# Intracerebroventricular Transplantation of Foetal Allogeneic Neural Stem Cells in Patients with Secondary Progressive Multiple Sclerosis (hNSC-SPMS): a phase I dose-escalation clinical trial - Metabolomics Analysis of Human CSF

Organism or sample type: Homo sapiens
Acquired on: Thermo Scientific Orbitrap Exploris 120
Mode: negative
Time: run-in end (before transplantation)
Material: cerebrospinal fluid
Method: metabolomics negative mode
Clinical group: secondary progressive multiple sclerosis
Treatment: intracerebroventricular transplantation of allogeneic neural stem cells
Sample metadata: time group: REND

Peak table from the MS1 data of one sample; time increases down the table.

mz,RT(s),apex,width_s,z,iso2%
402.884,50,9.0e4,2,-,-
426.935,50,8.8e4,3,-,-
710.774,50,8.1e4,1,-,-
176.984,50,7.7e4,4,-,-
476.899,50,7.3e4,1,-,-
800.763,50,7.2e4,2,-,-
516.868,50,7.2e4,3,-,-
394.896,50,7.1e4,2,-,-
840.699,50,6.9e4,2,-,-
270.942,50,1.4e6,3,1,-
310.935,50,1.1e6,3,1,-
228.932,50,8.5e5,3,-,-
376.907,50,6.4e5,3,1,-
416.899,50,4.9e5,2,-,-
244.963,50,4.2e5,3,-,-
220.945,50,4.1e5,4,-,-
286.916,50,3.7e5,3,-,-
482.871,50,3.5e5,2,-,-
338.930,50,3.4e5,3,-,-
400.868,50,3.2e5,3,-,-
378.922,50,2.9e5,2,-,-
522.863,50,2.6e5,2,-,-
294.904,50,2.5e5,2,-,-
74.962,50,2.0e5,8,-,-
122.968,50,2.0e5,5,-,-
444.894,50,1.9e5,2,-,-
296.919,50,1.9e5,3,-,-
392.881,50,1.9e5,3,-,-
344.932,50,1.9e5,3,-,-
506.832,50,1.8e5,2,-,-
546.825,50,1.7e5,2,-,-
652.789,50,1.5e5,2,-,-
300.953,50,1.3e5,2,-,-
138.999,50,1.2e5,5,-,-
538.837,50,1.2e5,2,-,-
484.886,50,1.1e5,2,-,-
824.725,50,1.0e5,2,-,-
474.858,50,9.9e4,2,-,-
416.842,50,9.8e4,2,-,-
306.937,50,8.9e4,2,-,-
350.870,50,8.8e4,3,-,-
408.855,50,8.1e4,1,-,-
468.855,50,6.8e4,1,-,-
162.960,50,1.1e6,4,-,-
188.939,50,4.2e5,4,-,-
334.896,50,3.7e5,3,-,-
268.924,50,3.3e5,3,-,-
326.909,50,2.4e5,3,-,-
256.927,50,2.3e5,3,-,-
304.940,50,1.8e5,4,-,-
440.860,50,1.7e5,2,-,-
368.893,50,1.4e5,3,-,-
312.914,50,1.0e5,2,-,-
230.947,50,8.5e4,2,-,-
220.919,50,7.3e4,4,-,-
540.830,50,7.3e4,2,-,-
206.950,50,1.5e5,3,-,-
140.978,50,1.3e5,4,-,-
362.891,50,1.0e5,2,-,-
258.942,50,7.2e4,2,-,-
222.937,51,3.8e5,5,-,-
262.929,51,2.7e5,4,-,-
180.926,51,2.6e5,4,-,-
244.906,51,1.7e5,4,-,-
328.901,51,1.6e5,3,-,-
178.934,51,1.3e5,4,-,-
246.898,51,1.2e5,4,-,-
182.923,51,9.3e4,4,-,-
264.926,51,9.2e4,3,-,-
156.965,51,9.0e4,6,-,-
224.934,51,1.3e5,4,-,-
184.968,51,7.2e4,4,-,-
166.957,51,7.9e4,4,-,-
148.044,51,7.0e4,2,-,-
76.959,51,6.9e4,7,-,-
92.928,52,1.6e5,27,-,-
208.921,52,7.3e4,5,-,-
91.022,52,2.1e5,1,-,-
96.970,52,1.5e5,18,-,-
180.067,53,1.5e6,1,1,-
151.026,53,3.2e5,1,-,-
135.031,53,2.0e5,1,-,-
262.070,53,2.0e5,1,-,-
202.049,53,1.2e5,1,-,-
248.054,53,7.8e4,1,-,-
284.052,53,7.1e4,1,-,-
243.062,53,7.7e5,1,-,-
279.039,53,2.6e5,1,-,-
131.071,53,2.3e5,1,-,-
281.036,53,8.0e4,1,-,-
212.090,54,4.1e5,2,1,-
170.080,54,2.2e5,2,-,-
135.895,54,1.3e5,15,-,-
198.075,54,1.2e5,2,-,-
252.083,54,9.0e4,2,-,-
134.895,54,9.1e5,19,-,-
136.892,54,2.8e5,17,-,-
91.022,54,1.7e5,6,-,-
188.046,54,7.7e4,2,-,-
194.906,56,6.2e5,11,-,-
195.906,56,8.9e4,11,-,-
96.960,56,1.6e5,10,-,-
193.963,58,8.1e4,22,-,-
100.986,60,1.5e5,4,-,-
75.009,61,1.8e5,5,-,-
96.960,61,1.7e5,2,-,-
267.074,62,8.3e4,2,-,-
74.025,62,1.7e5,6,-,-
84.991,63,1.5e5,9,-,-
129.056,64,5.0e5,9,1,-
87.045,64,7.8e4,66,-,-
96.960,64,1.9e5,8,-,-
94.925,64,9.3e4,29,-,-
172.994,64,8.9e4,7,-,-
109.041,66,7.0e4,49,-,-
74.025,66,1.9e5,1,-,-
75.009,67,1.5e5,4,-,-
155.002,67,1.0e5,18,-,-
136.892,68,1.4e5,2,-,-
83.025,68,4.2e5,52,-,-
116.973,68,1.9e5,8,-,-
75.009,68,1.9e5,36,-,-
98.025,68,1.7e5,23,-,-
93.021,68,1.1e5,15,-,-
68.014,69,1.5e5,49,-,-
172.994,70,1.2e5,4,-,-
74.025,70,1.9e5,8,-,-
164.072,72,1.2e6,14,1,-
96.960,72,1.8e5,1,-,-
96.970,72,1.3e5,26,-,-
93.021,73,1.1e5,9,-,-
96.960,74,1.8e5,4,-,-
176.981,75,1.3e5,20,-,-
203.023,77,1.0e6,37,1,-
203.030,77,1.7e5,36,-,-
165.075,77,1.2e5,7,-,-
222.977,77,1.2e5,31,-,-
165.837,77,9.0e4,18,-,-
334.977,77,7.3e4,35,-,-
343.037,77,1.4e5,19,1,-
163.840,77,8.9e4,18,-,-
91.022,77,8.8e4,2,-,-
117.004,77,6.9e4,23,-,-
236.992,78,2.7e5,32,-,-
184.010,78,6.7e4,35,-,-
74.025,78,2.1e5,6,-,-
91.022,78,1.0e5,2,-,-
189.007,79,3.6e5,37,-,-
202.026,79,8.1e5,37,-,-
301.027,80,1.6e5,22,-,-
112.986,80,1.3e5,4,-,-
335.975,80,7.3e4,36,-,-
159.015,80,4.7e5,32,-,-
287.011,80,1.2e5,22,-,-
115.051,81,9.0e4,32,-,-
161.013,81,7.6e4,21,-,-
91.022,82,1.1e5,10,-,-
329.022,82,8.6e4,21,-,-
172.994,83,4.0e5,15,-,-
144.999,84,1.1e5,33,1,14
112.986,86,1.5e5,11,-,-
312.823,87,6.7e4,56,-,-
93.021,87,1.0e5,9,-,-
172.994,87,3.8e5,2,-,-
74.025,87,2.1e5,20,-,-
98.025,88,1.8e5,35,-,-
174.992,90,1.8e5,51,1,-
96.960,91,1.5e5,2,-,-
93.021,91,1.1e5,1,-,-
91.022,91,9.5e4,3,-,-
96.960,92,1.6e5,12,-,-
91.022,93,1.1e5,2,-,-
92.928,95,9.9e4,10,-,-
103.040,96,2.3e5,20,-,-
91.022,96,9.5e4,5,-,-
134.895,96,1.5e5,12,-,-
115.051,98,8.6e4,17,-,-
103.040,99,2.1e5,2,1,-
188.972,99,1.0e5,15,-,-
103.040,102,2.1e5,3,-,-
74.025,102,1.9e5,2,-,-
86.025,103,1.0e5,56,-,-
91.022,103,9.6e4,5,-,-
188.013,104,1.2e5,18,-,-
299.006,104,1.2e5,9,-,-
283.029,104,4.5e5,36,1,-
269.013,104,3.0e5,10,-,-
254.997,104,1.2e5,11,-,-
134.047,104,1.8e5,2,-,-
188.972,104,1.7e5,10,-,-
172.994,105,4.5e5,21,1,-
74.025,105,1.8e5,13,-,-
359.015,105,9.6e4,9,-,-
316.979,105,8.6e4,11,-,-
344.999,105,7.6e4,13,-,-
285.026,105,6.8e4,8,-,-
247.119,105,1.2e5,1,-,-
284.991,105,9.8e4,9,-,-
241.083,105,9.6e4,1,-,-
109.041,105,8.2e4,4,-,-
106.041,105,8.1e4,2,-,-
202.987,105,8.6e5,14,1,-
103.040,106,2.0e5,3,-,-
220.960,106,1.9e5,42,-,-
201.113,106,1.1e5,1,-,-
317.977,106,1.0e5,11,-,-
222.956,106,7.9e4,25,-,-
151.043,106,1.7e5,2,-,-
271.070,106,1.4e5,1,-,-
345.094,106,1.0e5,1,-,-
238.969,106,1.0e5,48,-,-
375.166,106,9.4e4,1,-,-
303.961,106,6.9e4,18,-,-
85.030,106,2.2e5,1,-,-
174.955,106,1.6e5,43,-,-
212.002,106,1.1e5,1,-,-
177.968,107,3.5e5,41,1,-
126.905,107,1.7e5,15,-,-
157.087,107,3.8e5,2,1,-
221.958,107,3.2e5,33,-,-
261.134,107,2.8e5,1,-,-
185.028,107,1.2e5,1,-,-
143.071,107,8.1e4,15,-,-
156.103,107,7.3e4,1,-,-
165.837,107,9.7e4,4,-,-
151.040,107,8.5e4,2,-,-
176.970,107,7.9e4,24,-,-
207.012,107,1.9e5,1,-,-
360.239,107,1.2e5,1,-,-
171.048,107,9.9e4,2,-,-
182.010,107,7.1e4,1,-,-
167.020,108,1.5e6,1,-,-
186.056,108,4.5e5,1,-,-
178.067,108,2.7e5,1,-,-
227.041,108,2.5e5,1,-,-
149.010,108,1.9e5,1,-,-
213.026,108,1.6e5,1,-,-
168.020,108,1.4e5,1,-,-
183.005,108,1.3e5,1,-,-
169.017,108,1.0e5,1,-,-
163.840,108,9.2e4,5,-,-
100.934,108,9.1e4,5,-,-
213.015,108,7.0e4,1,-,-
168.989,108,7.8e5,1,-,-
183.103,108,4.2e5,1,1,-
159.103,108,4.1e5,1,-,-
212.979,108,3.9e5,1,-,-
185.075,108,3.1e5,1,-,-
215.129,108,2.8e5,1,-,-
165.056,108,1.6e5,1,-,-
169.087,108,1.3e5,2,-,-
287.150,108,1.2e5,1,-,-
221.082,108,1.3e6,1,-,-
275.150,108,9.7e4,1,-,-
214.145,108,4.6e5,1,-,-
192.083,108,2.5e5,1,-,-
162.020,108,1.2e5,1,-,-
213.113,108,9.3e4,3,-,-
205.072,109,1.7e5,1,-,-
417.213,109,1.5e5,1,-,-
211.098,109,1.3e5,1,-,-
199.090,109,1.2e5,1,-,-
257.139,109,1.1e5,4,-,-
269.140,109,1.1e5,3,-,-
148.040,109,1.1e6,1,-,-
241.072,109,6.8e5,1,-,-
236.096,109,5.9e5,1,-,-
301.166,109,4.1e5,1,-,-
245.139,109,2.9e5,1,-,-
353.118,109,2.1e5,1,-,-
195.103,109,1.3e5,1,-,-
280.992,109,1.3e5,1,-,-
124.040,109,7.0e4,11,-,-
225.008,109,1.1e6,1,-,-
253.145,109,7.4e5,1,-,-
229.145,109,5.3e5,1,1,-
149.061,109,3.8e5,1,-,-
115.076,109,3.2e5,3,-,-
173.118,109,3.1e5,2,-,-
278.995,109,3.0e5,1,-,-
359.171,109,1.7e5,1,-,-
226.007,109,1.5e5,1,-,-
289.166,109,1.2e5,1,-,-
431.229,110,7.5e5,1,-,-
497.167,110,5.1e5,1,1,-
249.078,110,4.1e5,1,2,-
225.113,110,1.7e5,2,-,-
345.155,110,7.3e4,3,-,-
228.161,110,9.6e5,1,-,-
255.088,110,5.3e5,1,2,-
162.046,110,3.4e5,1,-,-
180.056,110,3.2e5,1,-,-
163.025,110,1.9e5,1,-,-
241.144,110,1.7e5,2,-,-
207.103,110,1.2e5,1,-,-
157.069,110,1.2e5,4,-,-
303.145,110,1.1e5,1,-,-
207.051,110,1.0e5,2,-,-
215.033,110,9.7e4,2,-,-
501.292,110,9.2e4,1,-,-
235.101,110,9.2e4,3,-,-
197.118,110,7.7e4,3,-,-
315.181,110,1.4e6,1,1,-
185.082,110,1.4e5,3,-,-
219.088,110,1.1e5,1,-,-
545.318,110,8.7e4,2,-,-
301.006,110,7.8e4,1,-,-
127.040,110,7.0e4,8,-,-
213.026,110,1.5e6,1,-,-
167.020,110,9.1e5,1,-,-
209.082,110,9.5e4,2,-,-
94.981,110,9.4e4,2,-,-
262.096,110,8.5e4,1,-,-
283.119,110,6.8e4,2,-,-
300.044,111,2.6e5,4,-,-
114.934,111,2.5e5,4,-,-
175.080,111,1.6e5,4,-,-
330.106,111,1.6e5,1,-,-
321.068,111,1.3e5,4,-,-
237.044,111,1.1e5,2,-,-
307.053,111,8.3e4,4,-,-
243.160,111,1.2e6,1,-,-
225.008,111,3.5e5,1,-,-
103.040,111,3.3e5,6,-,-
249.153,111,2.3e5,1,-,-
162.056,111,1.5e5,1,-,-
211.061,111,1.4e5,2,-,-
255.160,111,8.8e4,4,-,-
82.954,111,7.6e4,9,-,-
353.032,111,2.1e5,4,-,-
194.906,111,2.0e5,6,-,-
363.060,111,8.9e4,4,-,-
356.016,111,8.6e4,5,-,-
303.181,111,8.2e4,2,-,-
271.119,111,6.7e4,4,-,-
185.118,111,8.9e5,1,1,-
161.100,111,3.1e5,2,-,-
201.113,111,1.5e5,1,-,-
263.060,111,1.1e5,2,-,-
101.061,111,9.6e4,69,-,-
223.101,111,9.4e4,3,-,-
355.029,111,8.6e4,4,-,-
267.160,111,8.3e4,2,-,-
377.076,111,7.6e4,2,-,-
175.062,112,5.5e5,1,-,-
345.050,112,2.5e5,9,-,-
321.081,112,2.1e5,6,-,-
377.022,112,1.8e5,5,-,-
297.134,112,1.6e5,1,-,-
357.155,112,1.1e5,2,-,-
343.140,112,1.0e5,2,-,-
375.275,112,9.3e4,10,-,-
355.018,112,9.0e4,4,-,-
302.073,112,3.0e5,6,-,-
267.073,112,2.2e5,5,-,-
281.088,112,1.5e5,5,-,-
211.134,112,9.7e4,4,-,-
221.067,112,7.8e5,7,-,-
201.150,112,3.1e5,2,-,-
149.010,112,3.0e5,1,-,-
381.047,112,7.8e4,4,-,-
357.014,112,7.6e4,6,-,-
329.109,112,7.3e4,5,-,-
291.145,112,6.7e4,2,-,-
301.096,112,6.1e5,6,-,-
443.141,112,5.3e5,6,1,-
276.054,112,3.8e5,6,-,-
160.936,112,2.4e5,15,-,-
507.122,112,2.2e5,7,1,-
301.102,112,1.7e5,5,-,-
324.179,112,1.7e5,1,-,-
367.032,112,8.0e4,4,-,-
277.075,112,7.3e4,1,-,-
264.158,112,6.6e4,1,-,-
286.083,113,5.4e5,6,1,6
339.003,113,4.1e5,5,1,-
121.030,113,2.7e5,6,-,-
310.164,113,1.9e5,2,-,-
482.261,113,1.6e5,2,-,-
278.051,113,1.5e5,5,-,-
283.155,113,1.4e5,1,-,-
327.164,113,1.3e5,1,-,-
269.139,113,1.3e5,2,-,-
237.117,113,1.2e5,1,-,-
222.067,113,1.1e5,6,-,-
279.048,113,1.0e5,6,-,-
136.863,113,8.7e4,2,-,-
159.939,113,7.9e4,15,-,-
99.045,113,7.1e4,9,-,-
403.234,113,6.9e4,1,-,-
278.153,113,6.7e4,1,-,-
307.104,113,1.3e6,1,1,8
129.092,113,7.0e5,1,-,-
225.008,113,6.7e5,2,-,-
297.075,113,4.7e5,1,-,-
262.098,113,3.4e5,1,-,-
141.092,113,8.8e4,3,-,-
185.100,113,8.3e4,2,-,-
223.020,113,7.7e4,6,-,-
263.129,113,7.1e4,2,-,-
